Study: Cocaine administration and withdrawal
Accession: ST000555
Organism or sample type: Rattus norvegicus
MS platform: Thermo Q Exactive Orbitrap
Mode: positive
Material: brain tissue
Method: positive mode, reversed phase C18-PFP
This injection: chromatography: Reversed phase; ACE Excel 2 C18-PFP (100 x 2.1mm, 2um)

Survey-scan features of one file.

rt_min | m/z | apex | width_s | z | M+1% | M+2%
0.93 | 212.2 | 4.4e4 | 2 | - | - | -
0.94 | 391.1 | 3.8e4 | 2 | - | - | -
0.94 | 257.1 | 1.4e5 | 2 | 1 | 16 | -
0.94 | 416.2 | 3.3e4 | 3 | - | - | -
0.94 | 194.2 | 3.1e4 | 4 | - | - | -
0.95 | 141.2 | 1.1e5 | 2 | - | - | -
0.95 | 256.2 | 4.9e4 | 2 | - | - | -
0.95 | 648.4 | 4.4e4 | 2 | - | - | -
0.95 | 348.2 | 3.4e4 | 3 | - | - | -
0.95 | 239.2 | 3.2e4 | 2 | - | - | -
0.96 | 686.0 | 5.8e4 | 2 | 1 | 37 | -
0.96 | 154.2 | 5.3e4 | 2 | - | - | -
0.96 | 720.1 | 4.4e4 | 3 | - | - | -
0.97 | 534.1 | 1.3e5 | 2 | 1 | 19 | -
0.97 | 207.2 | 8.5e4 | 2 | 1 | 20 | -
0.97 | 648.7 | 7.9e4 | 2 | - | - | -
0.97 | 247.2 | 3.1e4 | 3 | - | - | -
0.97 | 261.8 | 8.6e4 | 5 | - | - | -
0.97 | 177.3 | 4.5e4 | 3 | - | - | -
0.99 | 234.1 | 1.2e5 | 2 | - | - | -
0.99 | 305.0 | 3.6e4 | 2 | - | - | -
0.99 | 360.1 | 6.3e4 | 2 | - | - | -
0.99 | 112.2 | 3.4e4 | 3 | - | - | -
0.99 | 318.8 | 3.2e4 | 3 | - | - | -
1.00 | 360.7 | 7.6e4 | 3 | - | - | -
1.00 | 263.0 | 3.2e4 | 3 | - | - | -
1.00 | 388.9 | 3.1e4 | 2 | - | - | -
1.01 | 425.0 | 6.7e4 | 2 | 1 | 25 | -
1.01 | 265.1 | 4.6e4 | 2 | 1 | 28 | -
1.01 | 157.2 | 4.6e4 | 3 | - | - | -
1.01 | 233.2 | 3.2e4 | 5 | - | - | -
1.02 | 946.2 | 8.4e4 | 2 | 1 | 38 | 24
1.02 | 91.2 | 6.3e4 | 8 | - | - | -
1.02 | 837.9 | 3.3e4 | 2 | - | - | -
1.03 | 182.0 | 8.9e4 | 4 | - | - | -
1.03 | 164.1 | 8.6e4 | 5 | - | - | -
1.03 | 926.8 | 4.9e4 | 5 | - | - | -
1.03 | 219.2 | 4.3e4 | 4 | - | - | -
1.04 | 274.0 | 4.2e4 | 3 | 1 | 30 | -
1.04 | 837.3 | 3.9e4 | 2 | - | - | -
1.05 | 148.1 | 1.1e5 | 3 | - | - | -
1.05 | 113.1 | 9.9e4 | 2 | - | - | -
1.05 | 104.2 | 5.8e4 | 3 | - | - | -
1.05 | 217.2 | 7.7e4 | 3 | - | - | -
1.05 | 166.2 | 3.6e4 | 8 | - | - | -
1.06 | 245.1 | 8.2e4 | 2 | - | - | -
1.06 | 162.1 | 4.6e4 | 6 | - | - | -
1.07 | 810.9 | 1.2e5 | 4 | 1 | 39 | 11
1.07 | 641.7 | 8.3e4 | 2 | - | - | -
1.07 | 180.1 | 5.4e4 | 8 | - | - | -
1.07 | 856.1 | 5.0e4 | 4 | 1 | 78 | -
1.07 | 227.5 | 4.9e4 | 2 | - | - | -
1.07 | 454.2 | 4.6e4 | 2 | 1 | 25 | -
1.07 | 642.3 | 4.0e4 | 3 | - | - | -
1.08 | 300.2 | 3.1e4 | 3 | - | - | -
1.09 | 256.1 | 1.3e5 | 2 | 1 | 22 | -
1.09 | 313.9 | 5.4e4 | 3 | - | - | -
1.09 | 252.1 | 4.6e4 | 2 | - | - | -
1.10 | 168.1 | 1.1e5 | 2 | - | - | -
1.10 | 324.1 | 8.1e4 | 2 | - | - | -
1.10 | 230.0 | 5.8e4 | 2 | - | - | -
1.10 | 167.1 | 5.7e4 | 8 | - | - | -
1.10 | 204.2 | 4.4e4 | 3 | - | - | -
1.10 | 203.2 | 1.0e5 | 2 | - | - | -
1.10 | 930.1 | 3.6e4 | 1 | 1 | 34 | -
1.10 | 192.2 | 3.2e4 | 3 | - | - | -
1.11 | 927.8 | 5.3e4 | 2 | - | - | -
1.11 | 193.0 | 3.2e4 | 2 | - | - | -
1.12 | 185.1 | 1.2e5 | 2 | - | - | -
1.12 | 352.9 | 6.2e4 | 3 | - | - | -
1.12 | 839.2 | 4.8e4 | 3 | - | - | -
1.12 | 371.1 | 4.3e4 | 2 | - | - | -
1.12 | 933.9 | 4.2e4 | 1 | 1 | 34 | -
1.13 | 840.1 | 1.1e5 | 2 | 1 | 33 | 23
1.13 | 328.0 | 6.7e4 | 2 | 1 | 20 | 22
1.13 | 981.1 | 5.0e4 | 1 | - | - | -
1.13 | 838.8 | 4.4e4 | 2 | - | - | -
1.13 | 924.4 | 4.2e4 | 1 | 1 | 93 | -
1.13 | 136.2 | 9.1e4 | 2 | - | - | -
1.13 | 655.9 | 7.9e4 | 2 | - | - | -
1.13 | 916.8 | 4.7e4 | 1 | 1 | 38 | -
1.13 | 213.1 | 4.6e4 | 3 | - | - | -
1.13 | 212.6 | 4.6e4 | 2 | - | - | -
1.13 | 908.3 | 3.9e4 | 3 | 1 | 74 | -
1.13 | 900.3 | 3.1e4 | 3 | - | - | -
1.14 | 656.6 | 9.4e4 | 1 | 1 | 41 | 10
1.14 | 301.6 | 6.1e4 | 1 | - | - | -
1.14 | 296.9 | 5.4e4 | 3 | - | - | -
1.14 | 984.0 | 4.7e4 | 2 | 1 | 76 | -
1.14 | 701.3 | 3.9e4 | 1 | - | - | -
1.14 | 989.3 | 3.9e4 | 1 | - | - | -
1.14 | 487.5 | 3.3e4 | 2 | - | - | -
1.15 | 294.2 | 3.3e4 | 2 | - | - | -
1.15 | 485.7 | 3.2e4 | 2 | - | - | -
1.15 | 209.7 | 3.0e4 | 2 | - | - | -
1.16 | 261.2 | 7.7e4 | 2 | - | - | -
1.16 | 293.8 | 4.5e4 | 4 | 1 | 27 | -
1.16 | 288.9 | 4.0e4 | 2 | 1 | 27 | -
1.16 | 250.1 | 1.0e5 | 2 | 1 | 18 | -
1.16 | 258.2 | 9.7e4 | 2 | - | - | -
1.16 | 990.1 | 7.2e4 | 2 | - | - | -
1.16 | 454.1 | 6.9e4 | 4 | 1 | 30 | 9
1.16 | 262.2 | 6.3e4 | 2 | 1 | 28 | -
1.16 | 215.2 | 5.8e4 | 2 | - | - | -
1.16 | 319.2 | 3.2e4 | 3 | - | - | -
1.17 | 113.3 | 4.9e4 | 2 | - | - | -
1.17 | 247.2 | 4.5e4 | 2 | - | - | -
1.17 | 423.7 | 3.5e4 | 2 | - | - | -
1.18 | 88.2 | 5.3e4 | 4 | - | - | -
1.18 | 80.3 | 5.1e4 | 4 | - | - | -
1.20 | 224.1 | 5.4e4 | 7 | - | - | -
1.20 | 594.2 | 6.2e4 | 3 | 1 | 23 | -
1.20 | 162.1 | 5.5e4 | 6 | - | - | -
1.20 | 596.4 | 3.5e4 | 2 | 1 | 26 | -
1.20 | 585.6 | 3.3e4 | 2 | 1 | 16 | -
1.21 | 227.5 | 5.1e4 | 7 | - | - | -
1.22 | 324.1 | 1.1e5 | 3 | - | - | -
1.22 | 159.2 | 3.2e4 | 20 | - | - | -
1.22 | 286.3 | 3.1e4 | 2 | - | - | -
1.23 | 338.7 | 3.1e4 | 2 | - | - | -
1.23 | 675.2 | 1.4e5 | 3 | 1 | 23 | -
1.23 | 658.6 | 1.1e5 | 3 | - | - | -
1.23 | 648.9 | 9.2e4 | 3 | 1 | 20 | -
1.23 | 675.9 | 7.9e4 | 3 | - | - | -
1.23 | 677.4 | 4.4e4 | 2 | - | - | -
1.23 | 372.1 | 3.2e4 | 3 | - | - | -
1.23 | 577.1 | 3.2e4 | 3 | - | - | -
1.23 | 766.7 | 3.1e4 | 2 | 1 | 30 | -
1.24 | 758.3 | 4.2e4 | 3 | - | - | -
1.24 | 211.1 | 4.2e4 | 4 | - | - | -
1.24 | 684.5 | 3.6e4 | 3 | - | - | -
1.25 | 756.9 | 1.3e5 | 3 | - | - | -
1.25 | 837.8 | 1.3e5 | 3 | - | - | -
1.25 | 729.8 | 8.7e4 | 2 | - | - | -
1.25 | 765.8 | 3.9e4 | 3 | - | - | -
1.25 | 194.2 | 3.2e4 | 6 | - | - | -
1.26 | 346.2 | 1.5e5 | 2 | 1 | 19 | -
1.26 | 747.1 | 8.2e4 | 2 | - | - | -
1.26 | 730.5 | 7.0e4 | 3 | 1 | 22 | -
1.26 | 810.8 | 7.0e4 | 4 | - | - | -
1.26 | 317.9 | 6.5e4 | 3 | - | - | -
1.26 | 460.1 | 5.7e4 | 3 | 1 | 29 | 21
1.26 | 325.0 | 4.5e4 | 3 | - | - | -
1.26 | 846.6 | 4.3e4 | 4 | 1 | 59 | -
1.26 | 406.2 | 4.1e4 | 2 | - | - | -
1.26 | 978.2 | 3.2e4 | 4 | 1 | 44 | -
1.26 | 896.8 | 3.1e4 | 2 | 1 | 54 | -
1.26 | 892.0 | 5.6e4 | 3 | 1 | 71 | -
1.26 | 972.9 | 5.4e4 | 6 | 1 | 73 | -
1.26 | 144.3 | 4.8e4 | 4 | - | - | -
1.26 | 341.9 | 4.3e4 | 4 | 1 | 24 | -
1.26 | 839.6 | 4.1e4 | 4 | 1 | 24 | -
1.26 | 928.0 | 3.3e4 | 2 | - | - | -
1.27 | 999.0 | 7.4e4 | 3 | 1 | 100 | -
1.27 | 360.1 | 6.1e4 | 2 | 1 | 30 | -
1.27 | 904.4 | 4.2e4 | 2 | - | - | -
1.27 | 838.8 | 3.2e4 | 3 | 1 | 75 | -
1.27 | 896.0 | 3.2e4 | 3 | - | - | -
1.28 | 985.9 | 1.3e5 | 2 | - | - | -
1.28 | 999.3 | 1.2e5 | 3 | - | - | -
1.28 | 317.3 | 7.9e4 | 3 | - | - | -
1.28 | 902.4 | 5.5e4 | 3 | - | - | -
1.29 | 982.7 | 1.1e5 | 3 | - | - | -
1.29 | 478.3 | 7.3e4 | 2 | 1 | 25 | 9
1.29 | 985.4 | 4.8e4 | 3 | - | - | -
1.29 | 147.1 | 1.3e5 | 3 | - | - | -
1.29 | 138.3 | 6.4e4 | 2 | - | - | -
1.29 | 282.1 | 4.9e4 | 2 | - | - | -
1.30 | 205.2 | 6.8e4 | 4 | - | - | -
1.30 | 269.2 | 6.0e4 | 2 | 1 | 30 | -
1.30 | 177.1 | 5.6e4 | 2 | - | - | -
1.30 | 129.3 | 3.9e4 | 4 | - | - | -
1.30 | 409.4 | 3.3e4 | 2 | 1 | 29 | -
1.30 | 330.7 | 1.0e5 | 1 | - | - | -
1.30 | 376.2 | 7.2e4 | 1 | 1 | 18 | -
1.30 | 253.2 | 3.8e4 | 2 | - | - | -
1.31 | 368.9 | 1.2e5 | 2 | 1 | 36 | -
1.31 | 387.2 | 1.1e5 | 2 | 1 | 26 | -
1.31 | 279.3 | 9.2e4 | 8 | - | - | -
1.31 | 353.0 | 7.5e4 | 3 | - | - | -
1.31 | 208.2 | 3.5e4 | 2 | - | - | -
1.32 | 222.1 | 1.1e5 | 3 | - | - | -
1.32 | 268.1 | 7.0e4 | 2 | - | - | -
1.32 | 148.1 | 6.3e4 | 5 | - | - | -
1.32 | 193.1 | 5.2e4 | 2 | - | - | -
1.32 | 290.1 | 3.5e4 | 2 | - | - | -
1.32 | 135.1 | 3.4e4 | 14 | - | - | -
1.32 | 161.3 | 5.0e4 | 4 | - | - | -
1.33 | 157.2 | 6.2e4 | 2 | - | - | -
1.34 | 375.1 | 1.4e5 | 2 | - | - | -
1.34 | 113.2 | 6.4e4 | 2 | - | - | -
1.34 | 385.2 | 3.5e4 | 2 | - | - | -
1.34 | 189.2 | 3.3e4 | 3 | - | - | -
1.34 | 592.6 | 3.1e4 | 1 | - | - | -
1.34 | 330.0 | 1.2e5 | 2 | - | - | -
1.34 | 674.4 | 7.5e4 | 2 | 1 | 23 | -
1.34 | 261.8 | 7.4e4 | 2 | - | - | -
1.34 | 917.0 | 4.5e4 | 2 | - | - | -
1.34 | 329.4 | 3.2e4 | 3 | - | - | -
1.35 | 425.7 | 1.1e5 | 2 | 1 | 33 | 23
1.36 | 367.0 | 4.2e4 | 2 | 1 | 31 | -
1.36 | 269.2 | 3.8e4 | 2 | - | - | -
1.36 | 421.2 | 3.7e4 | 2 | - | - | -
1.36 | 326.2 | 1.1e5 | 2 | 1 | 22 | -
1.36 | 206.2 | 6.3e4 | 2 | - | - | -
1.37 | 278.1 | 1.0e5 | 2 | - | - | -
1.37 | 400.0 | 5.1e4 | 2 | 1 | 38 | -
1.37 | 203.1 | 4.1e4 | 3 | - | - | -
1.38 | 361.2 | 1.5e5 | 2 | 1 | 20 | 11
1.38 | 201.2 | 4.5e4 | 18 | - | - | -
1.38 | 168.2 | 3.9e4 | 19 | - | - | -
1.38 | 256.2 | 3.2e4 | 3 | - | - | -
1.38 | 255.4 | 6.8e4 | 2 | - | - | -
1.38 | 510.1 | 3.7e4 | 3 | - | - | -
1.38 | 440.1 | 3.7e4 | 2 | 1 | 24 | -
1.39 | 174.2 | 1.4e5 | 2 | - | - | -
1.39 | 383.1 | 7.4e4 | 2 | 1 | 39 | -
1.39 | 440.5 | 3.9e4 | 3 | - | - | -
1.39 | 408.0 | 3.7e4 | 2 | - | - | -
1.39 | 232.1 | 3.3e4 | 2 | - | - | -
1.39 | 261.3 | 3.2e4 | 8 | - | - | -
1.39 | 180.2 | 9.8e4 | 7 | - | - | -
1.39 | 150.2 | 5.9e4 | 3 | - | - | -
1.39 | 101.2 | 5.1e4 | 3 | - | - | -
1.39 | 141.1 | 4.8e4 | 3 | - | - | -
1.39 | 236.1 | 4.4e4 | 2 | - | - | -
1.39 | 280.2 | 4.2e4 | 2 | - | - | -
1.39 | 325.0 | 4.2e4 | 2 | - | - | -
1.39 | 364.1 | 4.2e4 | 9 | - | - | -
1.39 | 322.3 | 3.7e4 | 4 | - | - | -
1.39 | 331.0 | 3.5e4 | 3 | - | - | -
1.39 | 369.9 | 3.5e4 | 2 | - | - | -
1.39 | 253.1 | 3.2e4 | 2 | - | - | -
1.40 | 258.1 | 8.3e4 | 2 | - | - | -
1.40 | 311.0 | 5.5e4 | 2 | - | - | -
1.40 | 218.1 | 5.5e4 | 2 | - | - | -
1.40 | 161.3 | 5.3e4 | 6 | - | - | -
1.40 | 402.0 | 4.9e4 | 2 | 1 | 25 | 23
1.40 | 226.2 | 4.1e4 | 3 | - | - | -
1.40 | 322.9 | 3.6e4 | 2 | - | - | -
1.40 | 189.1 | 3.2e4 | 2 | - | - | -
1.40 | 281.2 | 3.2e4 | 4 | - | - | -
1.41 | 364.8 | 6.6e4 | 2 | - | - | -
1.41 | 357.1 | 6.4e4 | 2 | 1 | 31 | -
1.41 | 287.2 | 4.1e4 | 3 | - | - | -
1.41 | 95.5 | 4.0e4 | 7 | - | - | -
1.41 | 485.8 | 3.7e4 | 2 | - | - | -
1.41 | 288.9 | 5.0e4 | 5 | - | - | -
1.41 | 230.2 | 4.4e4 | 2 | - | - | -
1.41 | 221.1 | 3.8e4 | 2 | - | - | -
1.42 | 164.1 | 1.3e5 | 2 | - | - | -
1.42 | 346.0 | 1.2e5 | 2 | 1 | 29 | -
1.42 | 259.2 | 8.5e4 | 2 | - | - | -
1.42 | 305.2 | 3.8e4 | 4 | - | - | -
1.42 | 275.9 | 3.6e4 | 2 | - | - | -
1.42 | 397.2 | 3.3e4 | 2 | - | - | -
1.42 | 288.2 | 3.2e4 | 4 | - | - | -
1.42 | 430.1 | 3.1e4 | 2 | - | - | -
1.43 | 260.2 | 1.4e5 | 2 | - | - | -
1.43 | 208.1 | 4.8e4 | 2 | - | - | -
1.43 | 343.1 | 3.6e4 | 3 | - | - | -
1.43 | 165.1 | 3.5e4 | 5 | - | - | -
1.43 | 152.1 | 1.4e5 | 2 | - | - | -
1.43 | 359.9 | 4.6e4 | 2 | - | - | -
1.43 | 96.0 | 4.0e4 | 12 | - | - | -
1.44 | 175.2 | 8.3e4 | 2 | - | - | -
1.44 | 211.2 | 4.9e4 | 2 | - | - | -
1.44 | 194.2 | 3.4e4 | 6 | - | - | -
1.45 | 176.2 | 4.1e4 | 3 | - | - | -
1.45 | 210.4 | 3.9e4 | 3 | - | - | -
1.45 | 219.1 | 3.1e4 | 2 | - | - | -
1.46 | 268.1 | 1.4e5 | 2 | 1 | 18 | -
1.46 | 671.4 | 5.2e4 | 2 | - | - | -
1.46 | 585.7 | 3.7e4 | 2 | - | - | -
1.46 | 406.8 | 1.5e5 | 3 | 1 | 19 | -
1.46 | 501.1 | 6.3e4 | 2 | 1 | 33 | -
1.46 | 503.1 | 6.0e4 | 3 | 1 | 27 | -
1.46 | 812.8 | 5.0e4 | 2 | - | - | -
1.46 | 341.6 | 4.8e4 | 2 | - | - | -
1.46 | 446.1 | 4.4e4 | 2 | - | - | -
1.46 | 670.9 | 3.7e4 | 3 | - | - | -
1.47 | 700.0 | 6.8e4 | 2 | - | - | -
1.47 | 293.7 | 4.3e4 | 3 | - | - | -
1.47 | 248.1 | 3.8e4 | 3 | - | - | -
1.47 | 229.3 | 3.8e4 | 2 | - | - | -
1.47 | 299.8 | 3.7e4 | 3 | - | - | -
1.47 | 511.8 | 3.3e4 | 2 | - | - | -
1.48 | 275.4 | 8.6e4 | 2 | - | - | -
1.48 | 249.1 | 4.0e4 | 2 | - | - | -
1.48 | 237.1 | 3.6e4 | 2 | - | - | -
1.48 | 245.1 | 4.9e4 | 3 | - | - | -
1.48 | 352.3 | 3.8e4 | 2 | - | - | -
1.49 | 288.3 | 4.0e4 | 2 | - | - | -
1.49 | 235.2 | 3.4e4 | 2 | - | - | -
1.50 | 834.4 | 4.5e4 | 1 | - | - | -
1.50 | 152.2 | 4.3e4 | 2 | - | - | -
1.50 | 176.2 | 8.8e4 | 2 | - | - | -
1.50 | 399.1 | 5.6e4 | 2 | - | - | -
1.50 | 412.8 | 4.0e4 | 2 | - | - | -
1.51 | 804.4 | 1.3e5 | 1 | - | - | -
1.51 | 819.5 | 1.1e5 | 1 | 1 | 41 | -
1.51 | 96.2 | 9.2e4 | 4 | - | - | -
1.51 | 329.0 | 9.1e4 | 2 | 1 | 22 | -
1.51 | 431.1 | 9.1e4 | 2 | 1 | 31 | -
1.51 | 966.6 | 5.9e4 | 1 | 1 | 28 | 26
1.51 | 215.2 | 3.0e4 | 3 | - | - | -
1.52 | 278.7 | 1.5e5 | 2 | - | - | -
1.52 | 564.6 | 7.4e4 | 2 | - | - | -
1.52 | 138.2 | 7.0e4 | 2 | - | - | -
1.52 | 302.9 | 4.0e4 | 2 | - | - | -
1.53 | 195.0 | 1.1e5 | 2 | - | - | -
1.53 | 297.0 | 5.1e4 | 2 | - | - | -
1.53 | 251.7 | 4.3e4 | 3 | - | - | -
1.54 | 375.1 | 1.0e5 | 2 | 1 | 24 | 23
1.54 | 191.9 | 7.4e4 | 2 | - | - | -
1.54 | 275.3 | 3.8e4 | 4 | - | - | -
1.54 | 191.3 | 3.7e4 | 2 | - | - | -
1.54 | 549.1 | 3.3e4 | 3 | - | - | -
1.54 | 379.9 | 9.6e4 | 2 | 1 | 27 | -
1.54 | 438.2 | 5.9e4 | 2 | - | - | -
1.54 | 510.1 | 5.4e4 | 3 | 1 | 39 | -
1.54 | 257.1 | 5.1e4 | 2 | - | - | -
1.54 | 382.9 | 3.8e4 | 2 | - | - | -
1.54 | 249.0 | 3.5e4 | 3 | - | - | -
1.54 | 387.7 | 3.5e4 | 2 | - | - | -
1.55 | 276.0 | 1.0e5 | 2 | - | - | -
1.55 | 541.5 | 4.8e4 | 2 | - | - | -
1.55 | 255.4 | 4.7e4 | 2 | - | - | -
1.55 | 397.2 | 4.6e4 | 2 | 1 | 25 | -
1.55 | 586.2 | 3.6e4 | 3 | - | - | -
1.55 | 277.0 | 3.3e4 | 2 | - | - | -
1.56 | 379.4 | 3.1e4 | 3 | - | - | -
1.56 | 405.4 | 7.2e4 | 3 | - | - | -
1.57 | 281.2 | 5.5e4 | 2 | - | - | -
1.57 | 140.1 | 4.8e4 | 2 | - | - | -
1.57 | 203.1 | 3.7e4 | 2 | - | - | -
1.57 | 467.7 | 3.6e4 | 3 | - | - | -
1.58 | 253.0 | 7.0e4 | 2 | 1 | 28 | -
1.58 | 271.2 | 8.2e4 | 2 | - | - | -
1.58 | 364.0 | 4.0e4 | 2 | - | - | -
1.58 | 320.2 | 3.2e4 | 2 | - | - | -
1.59 | 310.2 | 6.1e4 | 6 | - | - | -
1.59 | 237.1 | 5.9e4 | 2 | - | - | -
1.59 | 261.2 | 4.0e4 | 7 | - | - | -
1.60 | 270.1 | 4.3e4 | 2 | - | - | -
1.60 | 243.3 | 8.0e4 | 1 | 1 | 22 | -
1.60 | 504.7 | 5.6e4 | 2 | - | - | -
1.60 | 211.3 | 5.3e4 | 2 | - | - | -
1.60 | 239.2 | 4.1e4 | 3 | - | - | -
1.60 | 190.1 | 3.7e4 | 5 | - | - | -
1.61 | 485.3 | 5.6e4 | 2 | - | - | -
1.61 | 189.1 | 3.6e4 | 2 | - | - | -
1.61 | 586.4 | 3.6e4 | 2 | - | - | -
1.61 | 226.2 | 4.0e4 | 2 | - | - | -
1.61 | 378.1 | 3.1e4 | 4 | - | - | -
1.62 | 162.1 | 7.0e4 | 19 | - | - | -
1.63 | 221.2 | 3.8e4 | 4 | - | - | -
1.63 | 393.1 | 3.0e4 | 3 | 1 | 41 | -
1.64 | 259.2 | 5.0e4 | 5 | - | - | -
1.65 | 153.2 | 6.9e4 | 11 | - | - | -
1.65 | 253.1 | 5.6e4 | 2 | - | - | -
1.65 | 427.2 | 5.4e4 | 2 | - | - | -
1.65 | 228.1 | 5.0e4 | 3 | - | - | -
1.65 | 569.2 | 4.0e4 | 2 | 1 | 29 | -
1.65 | 339.2 | 6.3e4 | 2 | 1 | 31 | -
1.65 | 456.2 | 6.0e4 | 2 | - | - | -
1.65 | 455.3 | 5.2e4 | 2 | - | - | -
1.65 | 234.1 | 3.7e4 | 9 | - | - | -
1.65 | 427.8 | 3.3e4 | 3 | 1 | 44 | -
1.65 | 360.1 | 3.3e4 | 4 | - | - | -
1.66 | 342.1 | 3.9e4 | 2 | - | - | -
1.66 | 215.0 | 3.3e4 | 2 | - | - | -
1.67 | 220.1 | 4.7e4 | 3 | - | - | -
1.67 | 311.1 | 3.8e4 | 2 | - | - | -
1.67 | 144.2 | 5.1e4 | 6 | - | - | -
1.68 | 293.2 | 6.8e4 | 2 | - | - | -
1.68 | 298.1 | 4.6e4 | 2 | - | - | -
1.68 | 302.2 | 3.6e4 | 2 | - | - | -
1.69 | 319.3 | 9.0e4 | 6 | - | - | -
1.69 | 479.5 | 7.5e4 | 2 | - | - | -
1.69 | 95.6 | 5.2e4 | 3 | - | - | -
1.69 | 283.1 | 3.2e4 | 4 | - | - | -
1.69 | 412.0 | 4.3e4 | 2 | - | - | -
1.69 | 315.2 | 3.9e4 | 2 | - | - | -
1.69 | 226.2 | 3.6e4 | 2 | - | - | -
1.69 | 481.9 | 3.2e4 | 3 | - | - | -
1.70 | 179.2 | 8.8e4 | 2 | - | - | -
1.70 | 392.9 | 4.9e4 | 2 | - | - | -
1.70 | 348.2 | 4.5e4 | 7 | - | - | -
1.71 | 460.2 | 3.1e4 | 2 | - | - | -
1.71 | 423.3 | 9.1e4 | 2 | 1 | 12 | -
1.71 | 404.2 | 5.0e4 | 2 | - | - | -
1.71 | 563.8 | 4.8e4 | 2 | - | - | -
1.71 | 339.1 | 4.6e4 | 2 | - | - | -
1.72 | 217.2 | 9.4e4 | 3 | - | - | -
1.72 | 398.2 | 5.4e4 | 2 | 1 | 25 | -
1.73 | 366.2 | 1.3e5 | 2 | 1 | 22 | 12
1.73 | 413.2 | 7.3e4 | 2 | - | - | -
1.73 | 100.2 | 6.9e4 | 2 | - | - | -
1.73 | 414.1 | 4.7e4 | 2 | - | - | -
